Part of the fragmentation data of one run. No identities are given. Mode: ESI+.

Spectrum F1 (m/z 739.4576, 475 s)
moz = np.array([247.0732, 332.1655, 737.5032, 360.1600, 176.0363, 459.2265, 437.1940, 321.2415, 129.1063, 333.1654])
RelativeIntensity = np.array([100, 48, 46, 46, 27, 21, 19, 16, 16, 15])

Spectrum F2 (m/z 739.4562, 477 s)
moz = np.array([247.0744, 332.1612, 360.1587, 176.0370, 737.5018, 218.1513, 219.0826, 314.1507, 333.1682, 361.1576])
RelativeIntensity = np.array([100, 65, 59, 41, 33, 16, 16, 15, 14, 13])

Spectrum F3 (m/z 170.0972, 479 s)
moz = np.array([170.0970, 152.0626, 153.0685, 168.0787, 128.0629, 98.0351, 114.9468, 125.1087, 115.0546, 97.0809])
RelativeIntensity = np.array([100, 31, 30, 7, 6, 5, 4, 4, 4, 4])

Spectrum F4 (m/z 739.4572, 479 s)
moz = np.array([247.0745, 360.1581, 332.1632, 176.0384, 129.1040, 219.0789, 361.1586, 737.4990, 268.1675, 248.0784])
RelativeIntensity = np.array([100, 92, 61, 26, 22, 20, 19, 19, 15, 14])

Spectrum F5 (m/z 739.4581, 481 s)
moz = np.array([247.0745, 332.1622, 360.1584, 176.0385, 219.0796, 129.1031, 218.1485, 365.2211, 478.3000, 242.1854])
RelativeIntensity = np.array([100, 61, 57, 33, 26, 18, 16, 13, 12, 11])

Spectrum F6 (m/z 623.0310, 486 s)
moz = np.array([540.0067, 623.0323, 477.9887, 558.0162, 393.9701, 475.9931, 455.9887, 413.9768, 415.9725, 321.2382])
RelativeIntensity = np.array([100, 97, 37, 36, 28, 24, 23, 17, 17, 14])

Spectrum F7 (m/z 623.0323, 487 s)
moz = np.array([540.0059, 623.0323, 477.9885, 558.0173, 455.9863, 475.9948, 393.9710, 413.9763, 415.9717, 331.9542])
RelativeIntensity = np.array([100, 100, 40, 40, 26, 24, 24, 14, 12, 12])

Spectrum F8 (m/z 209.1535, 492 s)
moz = np.array([209.1555, 194.1306, 193.1219, 179.1076, 151.1027, 137.0656, 153.0923, 113.0584, 95.0876, 123.0450])
RelativeIntensity = np.array([100, 25, 25, 19, 10, 8, 7, 6, 6, 6])

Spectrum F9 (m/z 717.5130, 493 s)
moz = np.array([277.2175, 295.2252, 351.2546, 369.2581, 296.2322, 278.2193, 183.1351, 333.2399, 387.2757, 279.2259])
RelativeIntensity = np.array([100, 58, 50, 35, 24, 18, 14, 14, 14, 13])

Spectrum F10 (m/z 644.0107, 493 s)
moz = np.array([174.9743, 158.9784, 349.2326, 395.2609, 411.2589, 192.9863, 211.0476, 319.2231, 142.9892, 181.0321])
RelativeIntensity = np.array([100, 55, 17, 17, 16, 15, 12, 9, 9, 9])

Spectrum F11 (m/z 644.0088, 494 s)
moz = np.array([174.9725, 158.9792, 395.2654, 192.9848, 333.1983, 176.9757, 321.2396, 319.2249, 369.2459, 349.2666])
RelativeIntensity = np.array([100, 39, 29, 18, 12, 9, 9, 9, 8, 8])

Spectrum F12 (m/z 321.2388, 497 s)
moz = np.array([319.2260, 321.2377, 303.2324, 305.2513, 263.1975, 212.1878, 250.2460, 121.0920, 137.0650, 141.1295])
RelativeIntensity = np.array([100, 72, 7, 6, 5, 5, 5, 5, 4, 4])

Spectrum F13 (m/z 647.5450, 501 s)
moz = np.array([174.9725, 395.2647, 158.9783, 647.5516, 396.2665, 335.2164, 321.2426, 175.9710, 142.9856, 211.0502])
RelativeIntensity = np.array([100, 64, 60, 23, 20, 16, 15, 15, 14, 12])

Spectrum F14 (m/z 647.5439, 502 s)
moz = np.array([174.9728, 158.9788, 395.2635, 647.5421, 396.2625, 335.2165, 142.9853, 192.9811, 321.2393, 377.2479])
RelativeIntensity = np.array([100, 65, 53, 35, 20, 17, 17, 15, 14, 14])

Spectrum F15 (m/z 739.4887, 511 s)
moz = np.array([739.4960, 247.0741, 353.2281, 176.0365, 332.1632, 360.1584, 409.2542, 421.2320, 218.1496, 371.2243])
RelativeIntensity = np.array([100, 12, 9, 8, 6, 5, 4, 4, 4, 2])

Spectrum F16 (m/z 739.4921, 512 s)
moz = np.array([739.4958, 247.0736, 176.0402, 353.2249, 332.1585, 219.0801, 409.2599, 360.1591, 272.1599, 129.1034])
RelativeIntensity = np.array([100, 7, 6, 5, 4, 3, 3, 3, 3, 2])

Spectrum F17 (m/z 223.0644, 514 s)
moz = np.array([209.0108, 191.0023, 207.0333, 155.9745, 210.0133, 169.0372, 213.0026, 132.9594, 164.0648, 146.0981])
RelativeIntensity = np.array([100, 99, 64, 46, 44, 42, 37, 27, 24, 23])

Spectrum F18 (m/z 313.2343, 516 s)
moz = np.array([313.2320, 311.1967, 137.1067, 123.1146, 153.0924, 237.2222, 107.0615, 209.1164, 107.0919, 163.0756])
RelativeIntensity = np.array([100, 6, 5, 5, 5, 5, 5, 4, 4, 4])

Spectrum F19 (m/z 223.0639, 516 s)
moz = np.array([155.9750, 134.0701, 164.0872, 179.0593, 165.0233, 169.0366, 177.9533, 209.0135, 122.0991, 132.0847])
RelativeIntensity = np.array([100, 73, 72, 69, 64, 53, 44, 44, 41, 40])

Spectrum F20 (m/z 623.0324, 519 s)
moz = np.array([623.0328, 540.0059, 477.9899, 558.0152, 475.9934, 455.9872, 393.9690, 415.9733, 413.9762, 331.9544])
RelativeIntensity = np.array([100, 99, 37, 31, 27, 21, 21, 16, 16, 14])

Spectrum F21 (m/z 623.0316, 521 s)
moz = np.array([540.0057, 623.0317, 477.9899, 558.0177, 475.9915, 455.9857, 393.9704, 413.9758, 415.9741, 331.9518])
RelativeIntensity = np.array([100, 90, 43, 32, 22, 20, 20, 16, 15, 12])

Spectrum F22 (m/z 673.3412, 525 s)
moz = np.array([174.9732, 673.3405, 395.2646, 158.9799, 184.0741, 648.5514, 396.2631, 142.9840, 647.5507, 192.9823])
RelativeIntensity = np.array([100, 92, 86, 53, 40, 28, 24, 21, 21, 20])

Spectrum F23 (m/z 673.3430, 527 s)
moz = np.array([673.3390, 174.9728, 184.0732, 158.9782, 395.2620, 647.5485, 648.5576, 396.2625, 142.9834, 176.9712])
RelativeIntensity = np.array([100, 59, 51, 45, 44, 23, 19, 14, 13, 11])

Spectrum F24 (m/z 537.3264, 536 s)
moz = np.array([283.0299, 285.0455, 282.2806, 284.0323, 301.0439, 267.0276, 268.2625, 537.3254, 286.0461, 311.3018])
RelativeIntensity = np.array([100, 73, 29, 27, 25, 21, 15, 12, 10, 10])

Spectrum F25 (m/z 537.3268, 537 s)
moz = np.array([285.0443, 283.0304, 282.2780, 286.0459, 284.0286, 301.0392, 267.0345, 537.3276, 287.0418, 324.3292])
RelativeIntensity = np.array([100, 96, 31, 30, 28, 27, 14, 14, 14, 12])

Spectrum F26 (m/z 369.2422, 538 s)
moz = np.array([335.2894, 109.1055, 324.3372, 268.2736, 327.0757, 258.1282, 292.2412, 367.2419, 121.0930, 244.0944])
RelativeIntensity = np.array([100, 98, 83, 76, 75, 71, 70, 69, 67, 66])

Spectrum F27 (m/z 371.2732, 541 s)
moz = np.array([371.2732, 369.1203, 166.0771, 243.0620, 165.0726, 121.0661, 181.1024, 261.0721, 369.2407, 279.0773])
RelativeIntensity = np.array([100, 51, 43, 17, 15, 15, 11, 11, 9, 9])

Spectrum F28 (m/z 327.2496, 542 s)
moz = np.array([327.2495, 325.3181, 119.0183, 109.1032, 153.0602, 267.0910, 185.0992, 222.1374, 186.1092, 171.0252])
RelativeIntensity = np.array([100, 12, 8, 6, 5, 5, 5, 4, 4, 4])

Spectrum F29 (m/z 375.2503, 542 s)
moz = np.array([375.2476, 249.1065, 319.2248, 179.0647, 292.0701, 185.1269, 157.0460, 328.1156, 139.1146, 160.0838])
RelativeIntensity = np.array([100, 13, 8, 7, 5, 5, 5, 5, 4, 4])

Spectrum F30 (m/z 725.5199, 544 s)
moz = np.array([725.5156, 685.4398, 409.2546, 686.4391, 353.2286, 723.3933, 248.9913, 551.3369, 469.2937, 495.2643])
RelativeIntensity = np.array([100, 25, 10, 10, 9, 6, 6, 4, 4, 4])

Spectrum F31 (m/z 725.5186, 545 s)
moz = np.array([725.5168, 685.4357, 686.4407, 551.3232, 232.9941, 607.3913, 495.2680, 439.2047, 214.9849, 321.2453])
RelativeIntensity = np.array([100, 27, 17, 5, 5, 5, 4, 4, 4, 4])

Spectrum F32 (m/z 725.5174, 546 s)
moz = np.array([725.5171, 685.4354, 686.4415, 353.2284, 233.0018, 409.2579, 551.3359, 395.2771, 217.0020, 495.2597])
RelativeIntensity = np.array([100, 6, 4, 3, 3, 2, 2, 2, 2, 1])

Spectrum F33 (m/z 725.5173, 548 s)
moz = np.array([725.5140, 685.4322, 353.2289, 409.2532, 339.2491, 686.4384, 395.2747, 723.4948, 232.9908, 495.2620])
RelativeIntensity = np.array([100, 4, 3, 3, 2, 2, 2, 1, 1, 1])

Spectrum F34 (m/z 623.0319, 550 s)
moz = np.array([540.0062, 623.0322, 558.0157, 477.9877, 475.9922, 455.9858, 393.9720, 413.9752, 415.9702, 331.9529])
RelativeIntensity = np.array([100, 100, 43, 41, 24, 21, 20, 16, 14, 14])

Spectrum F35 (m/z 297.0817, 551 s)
moz = np.array([266.9999, 283.0317, 284.0284, 225.0405, 265.0256, 285.0225, 222.1645, 109.1045, 268.9962, 96.0915])
RelativeIntensity = np.array([100, 82, 58, 57, 33, 29, 22, 22, 20, 20])

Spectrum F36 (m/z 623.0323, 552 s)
moz = np.array([623.0314, 540.0055, 477.9895, 558.0168, 475.9927, 393.9688, 455.9888, 413.9770, 541.0090, 331.9548])
RelativeIntensity = np.array([100, 92, 36, 35, 23, 22, 16, 15, 14, 12])

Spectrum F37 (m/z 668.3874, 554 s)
moz = np.array([591.3021, 592.3046, 174.9712, 395.2587, 158.9761, 647.5470, 593.3026, 547.3135, 594.2978, 548.3029])
RelativeIntensity = np.array([100, 45, 30, 23, 20, 18, 15, 14, 12, 11])

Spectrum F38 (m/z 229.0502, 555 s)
moz = np.array([148.0859, 217.0574, 227.1308, 174.0374, 161.0588, 145.1494, 212.0592, 134.1005, 210.1329, 116.1112])
RelativeIntensity = np.array([100, 57, 51, 43, 42, 37, 37, 33, 33, 31])

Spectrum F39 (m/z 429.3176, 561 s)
moz = np.array([429.3170, 171.0149, 155.0214, 311.2933, 137.0715, 387.1967, 249.1584, 182.1319, 309.2800, 427.2485])
RelativeIntensity = np.array([100, 17, 6, 5, 5, 3, 3, 3, 2, 2])

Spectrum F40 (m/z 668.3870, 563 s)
moz = np.array([591.3007, 592.3009, 395.2616, 593.3016, 174.9728, 158.9773, 647.5501, 289.0058, 633.3495, 547.3153])
RelativeIntensity = np.array([100, 57, 29, 27, 23, 15, 14, 12, 11, 10])

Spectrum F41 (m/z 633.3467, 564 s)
moz = np.array([591.3004, 592.2998, 268.9803, 593.3024, 355.0698, 289.0042, 356.0670, 225.0429, 299.0617, 223.0618])
RelativeIntensity = np.array([100, 44, 31, 28, 22, 17, 14, 11, 11, 10])

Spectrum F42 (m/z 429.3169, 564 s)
moz = np.array([429.3188, 427.2422, 171.0149, 387.1942, 315.1256, 167.1049, 189.0134, 182.1289, 311.2940, 155.0214])
RelativeIntensity = np.array([100, 37, 34, 16, 14, 13, 12, 11, 10, 10])

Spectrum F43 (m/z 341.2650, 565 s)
moz = np.array([341.2666, 238.2484, 95.0868, 97.0075, 323.1181, 121.1026, 284.2552, 124.0229, 135.1216, 240.2224])
RelativeIntensity = np.array([100, 13, 3, 3, 3, 3, 3, 2, 2, 2])

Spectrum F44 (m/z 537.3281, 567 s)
moz = np.array([283.0294, 285.0441, 282.2791, 301.0399, 286.0475, 284.0276, 537.3308, 287.0473, 283.2846, 302.0399])
RelativeIntensity = np.array([100, 63, 34, 25, 24, 16, 11, 9, 9, 8])

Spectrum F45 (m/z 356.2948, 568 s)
moz = np.array([119.0543, 133.0710, 149.0621, 315.2683, 107.0870, 115.0576, 271.1702, 309.2284, 101.0431, 201.1226])
RelativeIntensity = np.array([100, 72, 70, 59, 54, 47, 42, 40, 39, 35])

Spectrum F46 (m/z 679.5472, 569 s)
moz = np.array([679.5497, 495.2667, 551.3319, 552.3298, 607.3976, 677.3463, 676.3394, 677.4826, 663.4622, 496.2739])
RelativeIntensity = np.array([100, 10, 8, 6, 5, 5, 4, 3, 3, 2])

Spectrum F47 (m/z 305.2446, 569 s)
moz = np.array([305.2438, 195.1023, 263.1318, 303.3043, 264.2623, 245.0985, 249.0788, 278.2270, 109.0566, 182.1147])
RelativeIntensity = np.array([100, 19, 16, 15, 15, 13, 13, 12, 12, 12])

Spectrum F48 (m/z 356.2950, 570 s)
moz = np.array([119.0541, 354.2782, 298.2746, 151.0771, 133.0674, 137.0613, 291.2261, 161.1023, 97.0705, 117.0696])
RelativeIntensity = np.array([100, 80, 75, 70, 67, 64, 64, 63, 53, 53])

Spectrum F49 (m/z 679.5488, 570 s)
moz = np.array([679.5479, 551.3221, 495.2674, 184.0736, 677.4929, 339.2424, 677.4446, 552.3350, 608.3946, 561.3801])
RelativeIntensity = np.array([100, 11, 8, 6, 6, 4, 3, 3, 2, 2])

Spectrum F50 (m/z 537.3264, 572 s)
moz = np.array([285.0448, 283.0305, 282.2778, 284.0324, 286.0438, 267.0351, 287.0430, 301.0417, 283.2793, 296.2906])
RelativeIntensity = np.array([100, 92, 46, 37, 27, 21, 16, 13, 13, 10])

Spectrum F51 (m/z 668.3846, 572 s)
moz = np.array([591.3019, 592.3028, 593.3022, 174.9741, 158.9794, 395.2649, 548.3144, 547.3104, 633.3527, 142.9850])
RelativeIntensity = np.array([100, 38, 25, 21, 15, 14, 12, 9, 9, 8])

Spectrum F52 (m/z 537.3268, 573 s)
moz = np.array([285.0442, 283.0302, 282.2802, 284.0298, 301.0399, 286.0465, 287.0449, 283.2800, 267.0322, 537.3253])
RelativeIntensity = np.array([100, 90, 41, 29, 24, 17, 16, 15, 14, 9])

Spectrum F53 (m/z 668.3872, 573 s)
moz = np.array([591.3010, 592.3043, 593.3014, 174.9724, 395.2608, 158.9767, 268.9779, 633.3395, 142.9843, 288.9988])
RelativeIntensity = np.array([100, 47, 23, 21, 19, 17, 12, 8, 7, 7])

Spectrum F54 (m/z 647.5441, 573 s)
moz = np.array([174.9730, 395.2649, 158.9800, 647.5482, 396.2634, 142.9838, 192.9823, 175.9741, 397.2582, 199.0495])
RelativeIntensity = np.array([100, 47, 45, 31, 30, 29, 23, 13, 12, 11])

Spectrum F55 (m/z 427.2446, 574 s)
moz = np.array([425.2869, 171.0157, 427.2473, 301.1406, 324.3237, 155.0237, 191.1796, 127.1128, 311.2939, 189.0173])
RelativeIntensity = np.array([100, 16, 15, 11, 10, 5, 5, 5, 4, 4])

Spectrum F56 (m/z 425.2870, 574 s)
moz = np.array([425.2853, 324.3254, 171.0140, 149.0234, 301.1277, 423.2075, 135.0787, 189.0141, 302.1500, 125.1312])
RelativeIntensity = np.array([100, 3, 3, 2, 2, 1, 1, 1, 1, 1])

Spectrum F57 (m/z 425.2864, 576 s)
moz = np.array([425.2864, 171.0143, 324.3277, 155.0146, 315.1231, 301.1367, 378.1428, 393.2020, 173.0109, 135.1257])
RelativeIntensity = np.array([100, 5, 4, 3, 3, 2, 2, 2, 2, 2])

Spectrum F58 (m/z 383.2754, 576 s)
moz = np.array([383.2759, 234.1143, 381.2896, 336.2315, 291.1653, 279.1636, 225.1578, 345.2819, 126.0900, 126.0560])
RelativeIntensity = np.array([100, 15, 14, 11, 9, 8, 6, 6, 5, 5])

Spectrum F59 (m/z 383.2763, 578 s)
moz = np.array([383.2759, 336.2267, 381.2854, 225.1648, 112.0772, 291.1642, 234.1098, 143.0840, 311.1351, 381.2041])
RelativeIntensity = np.array([100, 25, 16, 11, 10, 9, 8, 7, 6, 5])

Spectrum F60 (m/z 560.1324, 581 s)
moz = np.array([560.1321, 285.0416, 283.0279, 301.0576, 302.0599, 227.0399, 358.0698, 357.0655, 223.0634, 224.0634])
RelativeIntensity = np.array([100, 39, 33, 25, 23, 22, 21, 20, 19, 17])

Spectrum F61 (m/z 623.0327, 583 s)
moz = np.array([540.0057, 623.0314, 477.9884, 558.0170, 475.9933, 455.9879, 393.9695, 415.9715, 541.0087, 413.9743])
RelativeIntensity = np.array([100, 92, 38, 33, 22, 21, 20, 14, 14, 13])

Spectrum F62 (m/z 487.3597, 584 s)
moz = np.array([487.3591, 444.3451, 227.0208, 248.9913, 446.3498, 485.2727, 193.0184, 157.1399, 445.3715, 485.3553])
RelativeIntensity = np.array([100, 21, 9, 7, 5, 4, 4, 3, 3, 3])

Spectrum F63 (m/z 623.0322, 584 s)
moz = np.array([540.0066, 623.0323, 477.9892, 558.0156, 475.9930, 455.9874, 393.9708, 413.9763, 415.9734, 331.9545])
RelativeIntensity = np.array([100, 98, 44, 38, 23, 22, 20, 18, 16, 14])

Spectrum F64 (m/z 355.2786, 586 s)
moz = np.array([355.2807, 119.0534, 149.0597, 133.0702, 308.1361, 252.2645, 133.0527, 353.2346, 169.0921, 168.1051])
RelativeIntensity = np.array([100, 14, 10, 8, 8, 7, 7, 7, 6, 6])

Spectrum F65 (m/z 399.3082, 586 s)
moz = np.array([399.3073, 109.1027, 311.2960, 283.2586, 397.2828, 95.0832, 149.0137, 243.0723, 193.1215, 309.2768])
RelativeIntensity = np.array([100, 8, 8, 6, 6, 4, 4, 3, 3, 3])

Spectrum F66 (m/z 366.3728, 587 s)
moz = np.array([366.3697, 203.0557, 346.2706, 138.1001, 364.2901, 306.2480, 193.0844, 127.0778, 107.0916, 122.1057])
RelativeIntensity = np.array([100, 14, 13, 13, 12, 11, 10, 10, 9, 9])

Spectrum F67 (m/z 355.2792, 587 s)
moz = np.array([355.2803, 119.0497, 133.0685, 101.0463, 308.1388, 123.1177, 112.0794, 338.2132, 251.0848, 217.1932])
RelativeIntensity = np.array([100, 13, 9, 8, 7, 6, 6, 5, 5, 5])

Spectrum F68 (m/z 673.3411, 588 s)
moz = np.array([673.3409, 593.3026, 395.2665, 174.9752, 341.3072, 355.2880, 184.0708, 594.3058, 140.9698, 647.5637])
RelativeIntensity = np.array([100, 19, 16, 15, 13, 12, 10, 10, 9, 9])

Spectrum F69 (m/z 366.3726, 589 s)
moz = np.array([366.3724, 135.1178, 97.0648, 148.9988, 279.2671, 281.1316, 364.2820, 129.0237, 111.1244, 200.1405])
RelativeIntensity = np.array([100, 15, 12, 12, 11, 11, 11, 10, 10, 10])

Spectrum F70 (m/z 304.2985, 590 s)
moz = np.array([304.3019, 149.1180, 302.3050, 196.2028, 284.2887, 145.0838, 197.2076, 212.2410, 238.2185, 302.2739])
RelativeIntensity = np.array([100, 13, 12, 9, 9, 7, 6, 6, 6, 6])

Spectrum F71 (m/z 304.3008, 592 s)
moz = np.array([304.3011, 242.2159, 302.3048, 109.0682, 261.1601, 189.1629, 263.2680, 217.0659, 242.1833, 195.0967])
RelativeIntensity = np.array([100, 15, 12, 7, 7, 7, 6, 6, 6, 6])

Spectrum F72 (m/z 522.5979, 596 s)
moz = np.array([522.5949, 283.0313, 285.0387, 284.0275, 287.0439, 286.0508, 299.1901, 520.5888, 272.9754, 286.0017])
RelativeIntensity = np.array([100, 13, 12, 6, 6, 5, 4, 4, 4, 4])

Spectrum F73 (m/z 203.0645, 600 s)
moz = np.array([203.0653, 188.0432, 118.0661, 161.0837, 162.0973, 169.0744, 144.0741, 163.0363, 98.9865, 176.0502])
RelativeIntensity = np.array([100, 16, 13, 10, 8, 8, 7, 7, 7, 6])

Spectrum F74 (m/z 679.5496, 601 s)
moz = np.array([679.5483, 677.4821, 495.2648, 339.2500, 551.3259, 395.2720, 607.3979, 663.4578, 439.2006, 496.2676])
RelativeIntensity = np.array([100, 42, 24, 22, 15, 15, 10, 9, 9, 9])

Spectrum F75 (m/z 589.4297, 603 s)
moz = np.array([589.4273, 322.3121, 587.5499, 323.3130, 324.3230, 586.5790, 587.4540, 167.0504, 572.5749, 311.1853])
RelativeIntensity = np.array([100, 34, 21, 6, 5, 5, 5, 4, 4, 4])

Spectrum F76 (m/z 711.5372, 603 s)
moz = np.array([711.5386, 342.9957, 597.3011, 709.5185, 395.2754, 495.2824, 708.5226, 708.4635, 551.3698, 709.3871])
RelativeIntensity = np.array([100, 11, 5, 5, 5, 4, 4, 4, 4, 4])

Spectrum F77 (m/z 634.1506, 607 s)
moz = np.array([634.1498, 357.0664, 301.0598, 358.0678, 225.0587, 356.0693, 223.0629, 300.0641, 299.0614, 287.0065])
RelativeIntensity = np.array([100, 43, 33, 32, 25, 24, 22, 20, 19, 18])

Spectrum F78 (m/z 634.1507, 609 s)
moz = np.array([634.1510, 357.0671, 358.0676, 301.0600, 225.0598, 223.0634, 287.0063, 356.0710, 227.0405, 224.0635])
RelativeIntensity = np.array([100, 52, 39, 36, 33, 27, 27, 26, 24, 23])

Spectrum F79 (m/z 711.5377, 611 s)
moz = np.array([711.5382, 339.2505, 395.2725, 340.2520, 553.3271, 709.5263, 551.3257, 283.2659, 347.0052, 495.2662])
RelativeIntensity = np.array([100, 3, 2, 1, 1, 1, 1, 1, 1, 1])

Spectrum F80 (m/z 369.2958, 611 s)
moz = np.array([369.2982, 285.0101, 322.1519, 286.0056, 299.0577, 324.1515, 304.0302, 169.0348, 190.0949, 118.9468])
RelativeIntensity = np.array([100, 20, 8, 7, 7, 7, 7, 6, 6, 6])

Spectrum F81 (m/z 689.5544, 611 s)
moz = np.array([355.2823, 356.2862, 263.2374, 337.2721, 299.2552, 686.4353, 141.1289, 155.1437, 253.2525, 245.2251])
RelativeIntensity = np.array([100, 35, 23, 21, 21, 18, 16, 16, 16, 14])

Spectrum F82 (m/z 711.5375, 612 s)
moz = np.array([711.5381, 339.2484, 395.2741, 709.5131, 345.0137, 709.4568, 396.2831, 373.2299, 495.2590, 373.2870])
RelativeIntensity = np.array([100, 6, 4, 2, 2, 1, 1, 1, 1, 1])

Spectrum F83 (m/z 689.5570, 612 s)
moz = np.array([355.2833, 299.2542, 253.2495, 337.2724, 155.1449, 356.2866, 281.2456, 263.2349, 635.5251, 245.2286])
RelativeIntensity = np.array([100, 24, 17, 16, 16, 15, 14, 13, 13, 13])

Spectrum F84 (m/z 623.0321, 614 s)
moz = np.array([540.0049, 623.0306, 477.9881, 558.0161, 393.9702, 455.9884, 475.9918, 413.9731, 331.9521, 415.9696])
RelativeIntensity = np.array([100, 88, 46, 36, 33, 25, 24, 14, 13, 13])

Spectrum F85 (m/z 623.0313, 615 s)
moz = np.array([623.0316, 540.0048, 477.9880, 558.0156, 475.9901, 393.9696, 455.9850, 413.9774, 415.9711, 541.0065])
RelativeIntensity = np.array([100, 100, 41, 34, 30, 29, 18, 17, 16, 14])

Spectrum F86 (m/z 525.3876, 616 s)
moz = np.array([522.5939, 523.5988, 299.1950, 300.2001, 271.1656, 298.3375, 525.3807, 523.2220, 133.0837, 522.5310])
RelativeIntensity = np.array([100, 99, 76, 14, 9, 8, 6, 5, 5, 5])

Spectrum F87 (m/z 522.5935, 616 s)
moz = np.array([522.5970, 299.1937, 311.1880, 283.0267, 300.1943, 329.2005, 313.0350, 344.9840, 298.3437, 297.2824])
RelativeIntensity = np.array([100, 33, 10, 6, 5, 4, 3, 3, 2, 2])

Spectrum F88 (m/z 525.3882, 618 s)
moz = np.array([522.5915, 299.1953, 523.6013, 300.2017, 299.1614, 271.1584, 270.3094, 381.2932, 296.3254, 271.3146])
RelativeIntensity = np.array([100, 75, 46, 10, 9, 8, 8, 5, 4, 4])

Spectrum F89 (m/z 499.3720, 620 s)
moz = np.array([273.1783, 237.2184, 271.1622, 274.1830, 227.0228, 497.3271, 192.1832, 135.1171, 211.0295, 454.2369])
RelativeIntensity = np.array([100, 18, 15, 14, 10, 9, 8, 8, 6, 6])

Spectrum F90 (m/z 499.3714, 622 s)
moz = np.array([273.1789, 274.1866, 227.0274, 211.0247, 497.3233, 271.1655, 237.2253, 455.2056, 191.1837, 209.1906])
RelativeIntensity = np.array([100, 12, 11, 7, 7, 6, 6, 6, 5, 5])

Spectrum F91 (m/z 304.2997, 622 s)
moz = np.array([304.3018, 212.2412, 302.3120, 189.0624, 96.0512, 261.1584])
RelativeIntensity = np.array([100, 13, 6, 6, 6, 5])

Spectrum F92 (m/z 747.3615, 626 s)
moz = np.array([747.3679, 347.0107, 209.1866, 599.2880, 283.1588, 291.0544, 745.4108, 598.2888, 745.5759, 346.0061])
RelativeIntensity = np.array([100, 14, 10, 10, 10, 10, 10, 9, 9, 8])

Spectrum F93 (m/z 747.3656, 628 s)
moz = np.array([747.3585, 745.4021, 745.5764, 346.0075, 418.9794, 345.0143, 292.0559, 359.0351, 667.3275, 282.2790])
RelativeIntensity = np.array([100, 14, 13, 12, 8, 8, 7, 6, 6, 6])

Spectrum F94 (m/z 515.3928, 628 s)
moz = np.array([515.3914, 256.2606, 513.3822, 209.1886, 387.1999, 169.0191, 477.3955, 381.2823, 482.4045, 173.1307])
RelativeIntensity = np.array([100, 5, 5, 4, 3, 3, 3, 3, 3, 3])

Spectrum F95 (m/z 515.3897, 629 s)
moz = np.array([515.3928, 256.2650, 283.2570, 470.2131, 303.1968, 238.9877, 215.1241, 231.0689, 512.5034, 409.2588])
RelativeIntensity = np.array([100, 12, 8, 6, 6, 5, 4, 4, 4, 4])

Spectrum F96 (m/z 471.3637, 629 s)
moz = np.array([471.3668, 95.0882, 266.1351, 227.1908, 209.1890, 463.2717, 469.3283, 171.1356, 139.1146, 161.1327])
RelativeIntensity = np.array([100, 6, 5, 3, 3, 3, 3, 3, 3, 3])

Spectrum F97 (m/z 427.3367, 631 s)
moz = np.array([427.3416, 311.2880, 425.5134, 309.2769, 343.1360, 425.2973, 277.0784, 333.2876, 220.9362, 121.1018])
RelativeIntensity = np.array([100, 4, 4, 3, 3, 3, 3, 3, 3, 3])

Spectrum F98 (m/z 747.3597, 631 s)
moz = np.array([747.3669, 346.0071, 745.5632, 237.1051, 615.4941, 291.0511, 311.1925, 745.3851, 743.5605, 347.0045])
RelativeIntensity = np.array([100, 12, 10, 8, 8, 8, 7, 7, 7, 7])

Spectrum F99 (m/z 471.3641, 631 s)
moz = np.array([471.3637, 191.1790, 227.2026, 290.0943, 425.2564, 149.1423, 371.1636, 311.1977, 109.0686, 468.2813])
RelativeIntensity = np.array([100, 8, 7, 7, 6, 6, 6, 5, 5, 5])

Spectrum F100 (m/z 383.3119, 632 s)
moz = np.array([383.3101, 291.1703, 234.1114, 336.2269, 381.2765, 331.2242, 265.1511, 180.0957, 112.0747, 126.0948])
RelativeIntensity = np.array([100, 26, 25, 20, 18, 13, 10, 9, 9, 9])

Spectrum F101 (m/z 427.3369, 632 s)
moz = np.array([427.3391, 309.2832, 425.2866, 171.0107, 425.2124, 165.0896, 325.3297, 309.1694, 97.0659, 385.2473])
RelativeIntensity = np.array([100, 8, 8, 8, 6, 6, 6, 5, 5, 5])

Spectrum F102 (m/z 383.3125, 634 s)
moz = np.array([383.3103, 381.2876, 291.1683, 331.2137, 336.2280, 206.1118, 279.1739, 180.1064, 121.0684, 183.1124])
RelativeIntensity = np.array([100, 29, 27, 15, 14, 8, 7, 7, 6, 6])

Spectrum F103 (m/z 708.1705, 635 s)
moz = np.array([708.1696, 357.0674, 358.0677, 361.0254, 356.0698, 299.0612, 301.0584, 355.0691, 223.0641, 300.0617])
RelativeIntensity = np.array([100, 42, 24, 24, 23, 20, 19, 18, 16, 15])

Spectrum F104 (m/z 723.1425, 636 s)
moz = np.array([723.1459, 721.5086, 214.9855, 721.4529, 495.2566, 685.4281, 359.0358, 719.5312, 291.2061, 173.1537])
RelativeIntensity = np.array([100, 14, 14, 12, 10, 10, 9, 8, 8, 8])

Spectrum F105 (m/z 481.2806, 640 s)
moz = np.array([481.2792, 479.2578, 149.0249, 434.2046, 413.2681, 165.0471, 294.1666, 226.2255, 230.0777, 109.1019])
RelativeIntensity = np.array([100, 13, 11, 9, 5, 5, 5, 4, 4, 4])

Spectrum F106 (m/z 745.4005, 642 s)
moz = np.array([745.3948, 345.0105, 597.2883, 599.2895, 344.9786, 343.0008, 346.0104, 598.3044, 141.0915, 347.0212])
RelativeIntensity = np.array([100, 34, 31, 14, 12, 12, 11, 10, 9, 9])

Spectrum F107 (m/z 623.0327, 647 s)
moz = np.array([540.0059, 623.0314, 477.9886, 475.9930, 558.0167, 393.9677, 455.9866, 413.9748, 331.9578, 541.0098])
RelativeIntensity = np.array([100, 76, 43, 41, 36, 24, 18, 16, 11, 11])

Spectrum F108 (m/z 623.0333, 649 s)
moz = np.array([540.0081, 623.0317, 477.9887, 475.9958, 393.9676, 558.0173, 455.9843, 415.9726, 331.9542, 125.9929])
RelativeIntensity = np.array([100, 94, 43, 27, 26, 25, 19, 14, 12, 11])

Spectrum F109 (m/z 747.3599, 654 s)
moz = np.array([747.3633, 745.5436, 169.0835, 745.3956, 347.0046, 397.3671, 599.2861, 343.9984, 598.2852, 345.0110])
RelativeIntensity = np.array([100, 12, 7, 7, 6, 6, 6, 6, 5, 5])

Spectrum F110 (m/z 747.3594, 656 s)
moz = np.array([747.3630, 347.0049, 745.3821, 599.2900, 409.2519, 173.0804, 745.5740, 346.0136, 598.2997, 353.2335])
RelativeIntensity = np.array([100, 15, 12, 11, 11, 8, 8, 7, 7, 7])

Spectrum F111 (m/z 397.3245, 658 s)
moz = np.array([397.3231, 311.2984, 153.0253, 129.0982, 296.2966, 150.9687, 330.1961, 391.1516, 350.1993, 395.2557])
RelativeIntensity = np.array([100, 9, 7, 7, 7, 6, 6, 6, 6, 6])

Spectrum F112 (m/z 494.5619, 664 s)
moz = np.array([494.5643, 197.0550, 258.0363, 451.2346, 221.0653, 475.3263, 270.3091, 451.0008, 154.0914, 253.0205])
RelativeIntensity = np.array([100, 6, 6, 6, 6, 6, 5, 5, 5, 5])

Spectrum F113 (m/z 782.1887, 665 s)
moz = np.array([782.1887, 357.0675, 356.0691, 355.0687, 299.0613, 361.0255, 301.0582, 223.0644, 358.0663, 300.0617])
RelativeIntensity = np.array([100, 50, 30, 28, 26, 23, 23, 20, 19, 19])

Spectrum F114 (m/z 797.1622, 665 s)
moz = np.array([797.1620, 795.5560, 793.5601, 223.0679, 303.1888, 299.0569, 794.5718, 795.1569, 285.0522, 219.1455])
RelativeIntensity = np.array([100, 12, 8, 6, 5, 5, 5, 5, 4, 4])

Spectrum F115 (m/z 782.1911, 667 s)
moz = np.array([782.1896, 357.0676, 355.0697, 356.0703, 299.0620, 361.0265, 301.0592, 358.0690, 223.0641, 300.0623])
RelativeIntensity = np.array([100, 52, 35, 32, 27, 25, 23, 22, 21, 21])

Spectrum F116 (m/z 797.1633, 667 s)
moz = np.array([797.1589, 227.1371, 794.5685, 381.1796, 123.0429, 147.1200, 299.0938, 598.5074, 107.0918, 335.1086])
RelativeIntensity = np.array([100, 4, 4, 4, 4, 3, 3, 3, 3, 3])

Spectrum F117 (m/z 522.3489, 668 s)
moz = np.array([519.3289, 447.1256, 270.3086, 145.0919, 299.3523, 332.9655, 165.0864, 243.0620, 231.0940, 317.2058])
RelativeIntensity = np.array([100, 60, 59, 57, 57, 57, 53, 50, 50, 49])

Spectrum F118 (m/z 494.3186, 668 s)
moz = np.array([253.0424, 309.1031, 365.1700, 366.1690, 421.2295, 310.1071, 254.0452, 147.1167, 422.2297, 367.1731])
RelativeIntensity = np.array([100, 100, 89, 35, 16, 15, 12, 8, 8, 7])

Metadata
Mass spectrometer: maXis
Study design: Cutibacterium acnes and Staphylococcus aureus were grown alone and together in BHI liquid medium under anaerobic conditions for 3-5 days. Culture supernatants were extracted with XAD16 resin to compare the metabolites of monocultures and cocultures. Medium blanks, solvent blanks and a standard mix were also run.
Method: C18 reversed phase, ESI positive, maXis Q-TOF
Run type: blank
Title: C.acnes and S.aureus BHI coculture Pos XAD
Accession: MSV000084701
